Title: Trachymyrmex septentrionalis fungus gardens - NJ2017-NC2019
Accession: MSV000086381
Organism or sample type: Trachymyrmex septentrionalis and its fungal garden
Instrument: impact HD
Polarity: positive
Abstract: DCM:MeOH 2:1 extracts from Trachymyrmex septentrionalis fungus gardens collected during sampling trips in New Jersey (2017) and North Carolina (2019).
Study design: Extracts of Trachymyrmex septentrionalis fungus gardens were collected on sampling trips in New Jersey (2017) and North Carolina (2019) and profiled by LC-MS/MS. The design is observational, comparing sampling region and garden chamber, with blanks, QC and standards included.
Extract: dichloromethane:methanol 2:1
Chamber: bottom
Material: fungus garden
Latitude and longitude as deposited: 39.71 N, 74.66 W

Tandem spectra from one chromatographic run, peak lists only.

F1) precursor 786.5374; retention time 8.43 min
strong (>30%): 124.061 551.327
medium (5-30%): 607.391 495.263 663.454 608.395 552.329 664.459 125.062 496.267
weak (<5%): 122.070 439.196 123.066 609.396

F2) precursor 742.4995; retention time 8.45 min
strong (>30%): 685.437 607.389 80.018 551.330 83.029 495.260 686.442
medium (5-30%): 663.456 608.398 496.265 664.461 552.323 609.393 739.560

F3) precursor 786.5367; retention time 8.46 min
strong (>30%): 124.061
medium (5-30%): 551.327 607.391 495.262 663.454 608.392 664.457 125.061 552.331 496.265
weak (<5%): 123.066 439.200 122.071

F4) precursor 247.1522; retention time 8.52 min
strong (>30%): 124.062
medium (5-30%): 148.064 165.092 107.033 125.065

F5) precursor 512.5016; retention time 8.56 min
strong (>30%): 512.502 256.250 283.253
medium (5-30%): 284.253 257.249 274.263 450.460 311.279 81.038 510.496 496.453 101.044 309.152 267.105

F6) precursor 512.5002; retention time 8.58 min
strong (>30%): 256.250 512.504 283.251
medium (5-30%): 284.254 257.253 311.284 450.460 510.447 85.071 295.140 509.451 274.261 83.057 510.275

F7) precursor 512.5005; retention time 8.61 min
strong (>30%): 283.252 256.250 512.501
medium (5-30%): 257.253 274.263 284.256 510.471 450.469 95.055 311.283 258.263 109.078 181.067
weak (<5%): 179.085

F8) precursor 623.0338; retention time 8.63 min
strong (>30%): 540.003 623.032 477.986
medium (5-30%): 558.016 475.990 393.962 413.971 415.965 455.983 331.945 351.950 289.933 457.978 541.008

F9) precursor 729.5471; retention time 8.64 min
strong (>30%): 685.436 433.303 729.542 686.443 727.527
medium (5-30%): 434.308 319.215 431.288 687.442 321.230 317.198 450.367 727.636
weak (<5%): 320.216

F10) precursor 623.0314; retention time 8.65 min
strong (>30%): 623.030 540.004 477.985 558.017
medium (5-30%): 393.964 455.982 475.985 331.944 415.964 541.007 413.968 351.953 290.913
weak (<5%): 311.940

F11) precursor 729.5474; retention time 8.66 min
strong (>30%): 685.440 433.302 729.545 727.530 686.439
medium (5-30%): 434.306 319.215 687.445 317.199 431.291 321.231 450.374 322.231 335.207

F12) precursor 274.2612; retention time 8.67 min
strong (>30%): 274.262
medium (5-30%): 256.250 88.045 106.059 254.234 212.222 70.030

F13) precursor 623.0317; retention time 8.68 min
strong (>30%): 540.005 623.033 477.986 558.014
medium (5-30%): 393.965 475.989 413.973 455.984 331.945 351.950 541.009 415.970 289.931 457.980

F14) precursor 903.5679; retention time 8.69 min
strong (>30%): 903.570 520.242 606.285 886.561
medium (5-30%): 885.557 607.291 492.246 521.250 575.262 519.234 887.567 460.222 825.542 635.285

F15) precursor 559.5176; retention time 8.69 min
strong (>30%): 559.514
medium (5-30%): 557.494 557.468 556.533 311.286 556.470
weak (<5%): 283.252 486.423 276.193 557.363 379.202 557.303 335.171

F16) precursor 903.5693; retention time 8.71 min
strong (>30%): 903.566 606.286 520.241
medium (5-30%): 885.558 886.561 607.285 521.247 887.566 575.260 492.249 519.237 593.274 460.229 661.306

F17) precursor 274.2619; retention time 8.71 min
strong (>30%): 274.261 256.249
medium (5-30%): 254.235 106.058 88.044 212.224 272.250

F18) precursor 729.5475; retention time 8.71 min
strong (>30%): 433.303 729.544 727.528 685.439 686.441 431.288 434.309
medium (5-30%): 319.214 377.312 321.232 432.290 317.201 687.443 697.555

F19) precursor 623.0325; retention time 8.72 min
strong (>30%): 623.032 540.004 477.987
medium (5-30%): 558.017 455.983 475.994 393.964 413.969 415.967 351.951 541.009 289.932 331.944 333.942

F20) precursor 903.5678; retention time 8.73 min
strong (>30%): 903.570 520.245 606.284
medium (5-30%): 886.567 885.554 575.265 607.285 548.276 661.305 521.247 492.252 519.242 887.570 460.223

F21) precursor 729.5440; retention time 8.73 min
strong (>30%): 433.303 729.546 685.434 727.528 686.441 431.290 319.215 434.307
medium (5-30%): 321.230 377.314 320.218 697.554 450.369 317.200

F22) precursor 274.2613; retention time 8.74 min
strong (>30%): 274.261
medium (5-30%): 256.247 106.058 254.231 88.044 212.219 230.233 230.125 71.055

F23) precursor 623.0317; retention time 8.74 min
strong (>30%): 540.004 623.032
medium (5-30%): 558.017 477.986 393.962 475.989 455.981 415.964 541.004 289.931 331.943 287.936 413.973 351.954

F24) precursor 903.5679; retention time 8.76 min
strong (>30%): 903.569 520.243 606.282
medium (5-30%): 575.263 885.563 661.306 886.564 521.251 460.221 607.291 593.277 519.233 492.245 576.266

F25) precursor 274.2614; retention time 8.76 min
strong (>30%): 274.260 256.250
medium (5-30%): 254.234 88.045 102.061 106.060 272.247 230.122 70.031
weak (<5%): 100.047

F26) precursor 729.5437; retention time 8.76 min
strong (>30%): 433.303 729.545 685.436 727.527 686.437 434.307
medium (5-30%): 319.214 431.284 321.230 432.290 727.618 450.366 687.441 320.220

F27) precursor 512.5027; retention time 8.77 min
strong (>30%): 256.250 283.251 512.500
medium (5-30%): 257.253 284.253 274.265 509.292 109.072 510.494 509.257 311.286 450.457 295.143 123.017

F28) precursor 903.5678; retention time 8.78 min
strong (>30%): 903.568 520.242 606.283 661.304
medium (5-30%): 575.263 886.562 885.558 521.249 607.284 519.235 662.308 492.248 515.243 576.265

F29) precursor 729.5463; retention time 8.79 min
strong (>30%): 729.546 433.304 685.436 686.442 727.530
medium (5-30%): 319.214 434.305 321.231 431.288 450.370 727.621 687.435 713.552 377.311

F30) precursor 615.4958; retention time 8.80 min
strong (>30%): 615.494 331.214
medium (5-30%): 612.534 613.545 332.215 333.231 612.482 594.512 613.370 230.234 149.111 613.259 277.132 283.253

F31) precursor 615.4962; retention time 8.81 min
strong (>30%): 615.492 331.213 612.533
medium (5-30%): 613.536 332.217 310.300 568.544 181.064 613.297 311.279 595.533
weak (<5%): 369.185 333.229 275.259

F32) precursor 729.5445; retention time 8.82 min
strong (>30%): 433.303 729.543 685.437 686.443 727.530 319.214
medium (5-30%): 431.287 434.305 377.310 321.231 687.449 727.615 697.547 320.220

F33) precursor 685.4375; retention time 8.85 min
strong (>30%): 685.437
medium (5-30%): 264.253 282.265 666.637 300.280 319.214
weak (<5%): 683.635 430.088 683.370 682.578 683.577 283.277 683.427 369.326

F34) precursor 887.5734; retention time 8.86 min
strong (>30%): 887.574
medium (5-30%): 591.263
weak (<5%): 593.273 592.267 827.553 575.262 609.268 828.556 610.279 885.564 885.646 594.298 531.231 533.257

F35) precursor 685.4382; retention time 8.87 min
strong (>30%): 685.437
medium (5-30%): 683.629 683.565 683.425 667.647
weak (<5%): 319.219 666.637 282.268 359.021 682.559 300.280 237.104 95.057 682.601

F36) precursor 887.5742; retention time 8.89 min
strong (>30%): 887.573
weak (<5%): 827.558 575.265 591.255 592.265 593.270 609.274 828.555 533.255 885.542 594.283 515.246 576.269 885.721

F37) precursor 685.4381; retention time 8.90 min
strong (>30%): 685.439
medium (5-30%): 683.566 282.266
weak (<5%): 666.644 683.438 341.005 300.278 319.216 683.635 359.021 682.578

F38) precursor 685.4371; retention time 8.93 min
strong (>30%): 685.434
medium (5-30%): 282.265 683.578 319.215 237.095 195.080
weak (<5%): 683.394 682.630 221.101 682.548 429.084 433.305 341.009

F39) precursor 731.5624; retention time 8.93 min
strong (>30%): 433.303 731.562 729.546 434.305
medium (5-30%): 319.215 450.369 435.317
weak (<5%): 451.308 729.399 713.550 321.224 728.598 320.214 686.443

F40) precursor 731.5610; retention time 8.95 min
strong (>30%): 433.302 731.562 729.545 434.308
medium (5-30%): 319.215 321.228 450.373
weak (<5%): 435.312 711.547 687.431 728.575 713.554 729.441 123.018

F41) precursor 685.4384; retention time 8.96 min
strong (>30%): 685.435
medium (5-30%): 300.275 319.214 231.154 683.585
weak (<5%): 683.306 666.632 682.265 282.264 223.074 264.251 682.565 683.362 279.213

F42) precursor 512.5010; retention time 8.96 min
strong (>30%): 283.251 256.250 512.501
medium (5-30%): 284.254 257.252 510.486 311.282 509.290 237.097 228.219 274.265 195.081 257.208 258.256

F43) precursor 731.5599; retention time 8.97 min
strong (>30%): 433.304 731.562 729.546
medium (5-30%): 434.305 319.216 321.230 435.311
weak (<5%): 450.367 687.442 714.551 728.662 320.218 379.325 245.212

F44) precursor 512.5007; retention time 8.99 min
strong (>30%): 283.251 512.501 256.251
medium (5-30%): 284.257 257.254 274.263 510.494 450.458 311.284 123.016 102.063 509.264 228.215 121.078

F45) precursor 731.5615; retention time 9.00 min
strong (>30%): 433.303 731.561 729.549 434.306
medium (5-30%): 319.216 435.310 321.226
weak (<5%): 450.370 713.555 320.220 711.530 728.609 687.450 712.534

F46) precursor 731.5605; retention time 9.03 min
strong (>30%): 433.303 731.561 729.544 434.307
medium (5-30%): 319.213 435.308
weak (<5%): 321.233 320.218 450.370 451.310 713.547 714.554 687.458

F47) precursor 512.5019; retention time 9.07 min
strong (>30%): 256.249 283.250 512.503
medium (5-30%): 284.255 311.281 274.261 228.216 509.306 257.253 450.462 193.064 233.097 510.506 509.265

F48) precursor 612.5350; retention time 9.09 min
strong (>30%): 612.535
medium (5-30%): 294.305 594.530 310.297 418.400 161.112 149.108 567.533 568.550 566.534 610.541 292.288 135.093 609.680

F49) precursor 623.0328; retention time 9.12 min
strong (>30%): 540.005 623.033 477.986 558.016
medium (5-30%): 393.965 475.991 455.982 413.971 331.945 541.008 351.953 415.969 395.961 478.981

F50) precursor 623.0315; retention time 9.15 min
strong (>30%): 623.030 540.004 477.987
medium (5-30%): 558.016 475.990 393.964 455.985 415.966 413.970 331.945 541.004 351.951 289.931
weak (<5%): 353.948

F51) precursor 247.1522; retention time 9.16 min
strong (>30%): 124.062
medium (5-30%): 148.064 165.094 107.033
weak (<5%): 125.064 83.029 149.070 189.091

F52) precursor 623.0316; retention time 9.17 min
strong (>30%): 623.032 540.004
medium (5-30%): 477.984 558.015 475.989 455.981 393.961 413.972 415.966 541.003 351.954 331.946
weak (<5%): 125.968 289.933

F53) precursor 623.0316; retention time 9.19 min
strong (>30%): 623.032 540.005
medium (5-30%): 477.987 558.016 475.991 393.966 455.981 413.973 541.008 415.967 351.951 331.945
weak (<5%): 125.968 457.981

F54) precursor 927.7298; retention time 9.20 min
strong (>30%): 927.731 925.715
medium (5-30%): 924.704 799.602 923.702
weak (<5%): 925.547 797.585 630.476 335.209 837.630 671.489 629.475 907.706 798.594

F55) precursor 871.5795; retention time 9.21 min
strong (>30%): 871.580 593.274 533.255 869.718
medium (5-30%): 592.267 594.276 283.006 868.680 319.216 869.638 857.515 575.499 595.275 534.253

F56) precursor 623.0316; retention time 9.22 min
strong (>30%): 623.032 540.004 477.986
medium (5-30%): 558.016 393.964 455.983 475.992 415.966 541.005 413.971 331.945 351.950 289.931 457.978

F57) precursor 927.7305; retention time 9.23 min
strong (>30%): 927.728 925.715
medium (5-30%): 924.708 923.702 629.478 335.211 797.595
weak (<5%): 799.605 800.614 837.624 615.489 671.486 336.213 798.596

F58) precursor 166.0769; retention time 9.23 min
strong (>30%): 124.061
medium (5-30%): 83.030 125.046 107.033 149.056 148.053
weak (<5%): 148.088

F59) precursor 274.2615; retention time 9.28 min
strong (>30%): 274.261
medium (5-30%): 256.249 106.058 254.232 88.045 272.246
weak (<5%): 230.126 102.063 257.250

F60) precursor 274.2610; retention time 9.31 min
strong (>30%): 274.261
medium (5-30%): 256.249 254.235 106.058 88.044
weak (<5%): 189.096 100.046

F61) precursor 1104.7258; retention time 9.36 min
strong (>30%): 682.637 683.640
medium (5-30%): 684.646 664.623 680.627
weak (<5%): 665.629 681.623 282.262 300.277 681.664 685.650 301.277

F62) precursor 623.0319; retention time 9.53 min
strong (>30%): 623.031 540.004 477.985
medium (5-30%): 558.014 393.965 475.989 455.983 413.971 415.966 541.007 331.945 351.952 457.980
weak (<5%): 289.932

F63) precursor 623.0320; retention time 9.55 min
strong (>30%): 623.032 540.004 477.986
medium (5-30%): 558.015 393.964 475.990 455.983 415.966 413.971 541.006 331.944 351.952 289.932 457.978

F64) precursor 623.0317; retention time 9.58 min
strong (>30%): 623.032 540.004 477.985
medium (5-30%): 558.015 393.964 475.990 455.983 413.971 415.967 331.944 541.006 351.951 289.932 457.980

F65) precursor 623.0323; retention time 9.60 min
strong (>30%): 623.032 540.004 477.985 558.015
medium (5-30%): 393.964 475.990 455.982 413.972 331.945 415.967 541.006 351.950 289.931 457.978

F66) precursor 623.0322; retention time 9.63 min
strong (>30%): 623.032 540.004 477.985
medium (5-30%): 558.015 393.964 475.990 455.982 415.966 413.972 331.944 541.006 351.951 289.931
weak (<5%): 457.980
